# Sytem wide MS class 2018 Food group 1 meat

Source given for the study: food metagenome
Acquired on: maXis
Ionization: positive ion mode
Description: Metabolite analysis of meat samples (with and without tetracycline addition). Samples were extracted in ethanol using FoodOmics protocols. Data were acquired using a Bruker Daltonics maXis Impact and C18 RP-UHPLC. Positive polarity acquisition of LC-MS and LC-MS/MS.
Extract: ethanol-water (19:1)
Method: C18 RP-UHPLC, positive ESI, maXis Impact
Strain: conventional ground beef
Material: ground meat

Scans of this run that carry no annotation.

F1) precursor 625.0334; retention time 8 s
faint, 0-10%: 477.9883, 558.0169
moderate, 10-50%: 540.0063, 623.0323
intense, 50-100%: 622.0289

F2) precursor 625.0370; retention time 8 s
faint, 0-10%: 477.9906, 558.0161
moderate, 10-50%: 540.0056, 623.0319
intense, 50-100%: 622.0289

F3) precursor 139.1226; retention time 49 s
moderate, 10-50%: 124.0974, 139.1217
intense, 50-100%: 123.0912

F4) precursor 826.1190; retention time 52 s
moderate, 10-50%: 188.0705, 205.0973, 623.0328
intense, 50-100%: 622.0286

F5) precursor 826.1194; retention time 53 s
faint, 0-10%: 189.0729
moderate, 10-50%: 188.0703, 205.0967, 623.0315
intense, 50-100%: 622.0291

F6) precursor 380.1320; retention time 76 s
faint, 0-10%: 164.0571, 217.0844, 221.0771, 275.0869
moderate, 10-50%: 194.0665, 245.0786, 303.1022, 348.1036
intense, 50-100%: 302.0992

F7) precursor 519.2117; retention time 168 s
moderate, 10-50%: 86.0975, 128.0532, 146.0632, 156.0473, 175.1186, 199.1090, 201.1230, 227.1015, 231.0968, 243.1151, 401.2862, 502.2047, 519.2126
intense, 50-100%: 225.1044, 346.1599, 501.2024, 516.3149, 517.3168

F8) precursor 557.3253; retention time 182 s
moderate, 10-50%: 72.0823, 129.1017, 130.0483, 169.1320, 197.1270, 280.1620, 299.1787, 310.2117, 383.2646, 411.2592, 412.2588, 456.2802, 557.3262
intense, 50-100%: 147.0748, 171.1112, 199.1056, 260.1582, 298.1739

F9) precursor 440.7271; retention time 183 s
faint, 0-10%: 70.0647, 129.1013, 147.1121, 169.1332, 185.0944, 213.0854, 227.1010, 229.1244, 237.1335, 254.1585, 278.1447
moderate, 10-50%: 181.0947, 199.1055, 209.0907, 272.1686, 326.1812, 344.2097
intense, 50-100%: 343.2070

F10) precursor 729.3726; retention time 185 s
faint, 0-10%: 213.1033, 425.2359
moderate, 10-50%: 195.0753, 227.1005, 323.1312, 324.1177, 326.1695, 342.1437, 412.2176, 423.1842, 441.2135, 539.2781, 540.2795, 640.3273, 729.3727
intense, 50-100%: 212.1010, 341.1430, 440.2113

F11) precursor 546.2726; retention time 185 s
faint, 0-10%: 141.1003, 169.0950, 183.1105, 202.1250, 203.0643, 230.1185, 272.1577, 316.1477, 337.1851, 457.2259
moderate, 10-50%: 86.0960, 203.1374, 229.1158, 231.0593, 345.1445, 429.2312
intense, 50-100%: 201.1213, 344.1420

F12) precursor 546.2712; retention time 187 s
faint, 0-10%: 183.1100, 202.1247, 203.0643, 203.1364, 230.1179, 272.1566, 284.1575, 298.1347, 429.2300, 457.2252
moderate, 10-50%: 86.0956, 229.1160, 231.0579, 345.1436
intense, 50-100%: 201.1210, 344.1416

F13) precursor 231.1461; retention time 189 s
faint, 0-10%: 91.0531, 122.0660
moderate, 10-50%: 93.0685, 103.0526, 231.1458
intense, 50-100%: 111.0900, 121.0628

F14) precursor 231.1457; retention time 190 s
faint, 0-10%: 122.0662
moderate, 10-50%: 91.0531, 93.0678, 103.0523, 111.0898, 231.1451
intense, 50-100%: 121.0627

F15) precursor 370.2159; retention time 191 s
faint, 0-10%: 130.1031
moderate, 10-50%: 70.0639, 72.0796, 84.0794, 159.0882, 169.1304, 197.1257, 201.1203, 218.1464, 226.1514, 228.1026, 244.1613, 315.1981, 320.6824, 326.1689
intense, 50-100%: 129.1003, 199.1044, 227.0992

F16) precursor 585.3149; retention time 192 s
faint, 0-10%: 130.0476, 211.1409, 261.1594, 308.1556, 411.2534
moderate, 10-50%: 86.0950, 147.0736, 183.1462, 185.0887, 196.0571, 214.0868, 260.1561, 298.1711, 327.1685, 439.2485, 585.3152
intense, 50-100%: 213.0833, 326.1657

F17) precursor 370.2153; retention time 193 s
moderate, 10-50%: 70.0631, 84.0788, 86.0947, 110.0687, 120.0779, 130.0832, 147.1104, 169.1324, 197.1259, 199.1048, 201.1197, 217.0792, 218.1470, 226.1527, 227.0990, 244.1555, 278.1457
intense, 50-100%: 129.0997

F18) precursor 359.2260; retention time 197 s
faint, 0-10%: 120.0787, 129.1002, 144.1198, 171.1116, 213.1225
moderate, 10-50%: 189.1219
intense, 50-100%: 86.0959, 143.1164

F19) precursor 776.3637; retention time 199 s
moderate, 10-50%: 185.1264, 189.0841, 247.1264, 272.1595, 383.1888, 401.2011, 417.1564, 459.2065, 502.2460, 512.2281, 531.2495, 592.2439, 643.3273, 776.3630
intense, 50-100%: 157.1322, 217.0808, 346.1214, 530.2427

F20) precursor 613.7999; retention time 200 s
faint, 0-10%: 211.1177, 214.1609, 271.1212, 316.1356, 372.1672, 432.1358, 507.7235
moderate, 10-50%: 86.0960, 110.0697, 186.1661, 201.1223, 229.1171, 239.1122, 270.1178, 371.1652, 527.2529
intense, 50-100%: 185.1633, 213.1582

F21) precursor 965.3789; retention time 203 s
faint, 0-10%: 296.1220, 345.1013, 376.1478, 509.2032, 555.2022, 574.2145, 948.3515
moderate, 10-50%: 212.1013, 394.1777, 508.2015, 573.2113, 965.3793
intense, 50-100%: 393.1743

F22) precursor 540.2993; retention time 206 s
faint, 0-10%: 116.0691, 129.1007, 201.1212, 228.1038, 308.1612, 426.2390, 441.2323
moderate, 10-50%: 169.1313, 197.1270, 199.1063, 215.1369, 298.1734, 327.1721, 397.2411, 425.2375, 540.2999
intense, 50-100%: 227.1009, 326.1693

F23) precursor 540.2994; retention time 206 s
faint, 0-10%: 129.1000, 229.1184, 298.1745, 441.2291
moderate, 10-50%: 70.0651, 116.0693, 169.1322, 197.1272, 199.1055, 201.1227, 215.1364, 228.1034, 327.1703, 397.2416, 425.2379, 540.3000
intense, 50-100%: 227.1006, 326.1694

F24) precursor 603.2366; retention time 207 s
faint, 0-10%: 70.0653, 130.0632, 132.0800, 159.0904, 183.1481, 187.0845, 205.0815, 275.1173, 358.1947
moderate, 10-50%: 143.0433, 185.0903, 213.0856, 274.1164, 303.1363
intense, 50-100%: 302.1320

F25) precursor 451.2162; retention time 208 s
faint, 0-10%: 121.0824, 175.0851, 183.1102, 217.0955, 236.1078, 263.1014
moderate, 10-50%: 86.0960, 201.1220, 223.1057, 229.1164
intense, 50-100%: 120.0795, 235.1058

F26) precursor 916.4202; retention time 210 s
faint, 0-10%: 343.1317, 442.1967, 470.1848
moderate, 10-50%: 227.1010, 413.2006, 441.1958, 457.1541, 554.2790, 567.2000, 585.2111, 666.2675, 673.3365, 685.2819, 798.3645
intense, 50-100%: 342.1273, 684.2790, 797.3632, 916.4202

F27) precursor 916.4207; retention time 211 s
moderate, 10-50%: 227.1014, 343.1308, 413.2008, 457.1532, 554.2806, 556.2241, 585.2117, 627.2600, 628.2606, 673.3359, 685.2823, 740.3419, 798.3690
intense, 50-100%: 342.1273, 441.1958, 684.2794, 797.3618, 916.4202

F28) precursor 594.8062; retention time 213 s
faint, 0-10%: 86.0965, 101.0697, 129.1001, 143.1166, 147.1107, 169.1320, 187.1078, 188.1462, 203.1014, 227.0644, 260.1956, 343.1600, 355.1224, 373.1327, 503.2787
moderate, 10-50%: 215.1379, 244.0901
intense, 50-100%: 187.1427

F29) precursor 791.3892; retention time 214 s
moderate, 10-50%: 183.1465, 186.1212, 211.1429, 214.1183, 245.1117, 293.1132, 311.1715, 368.1447, 374.2058, 503.2470, 579.2809, 583.3074, 584.3074, 682.3721, 683.3747, 788.4156, 791.3854
intense, 50-100%: 578.2790

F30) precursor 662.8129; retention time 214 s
faint, 0-10%: 147.0750, 175.0692, 223.1055, 240.1315, 270.1443, 380.1436, 417.2010, 444.2087, 621.3178, 632.3201
moderate, 10-50%: 86.0953, 129.1004, 185.0890, 213.0855, 230.0760, 289.1213, 343.1609
intense, 50-100%: 288.1166
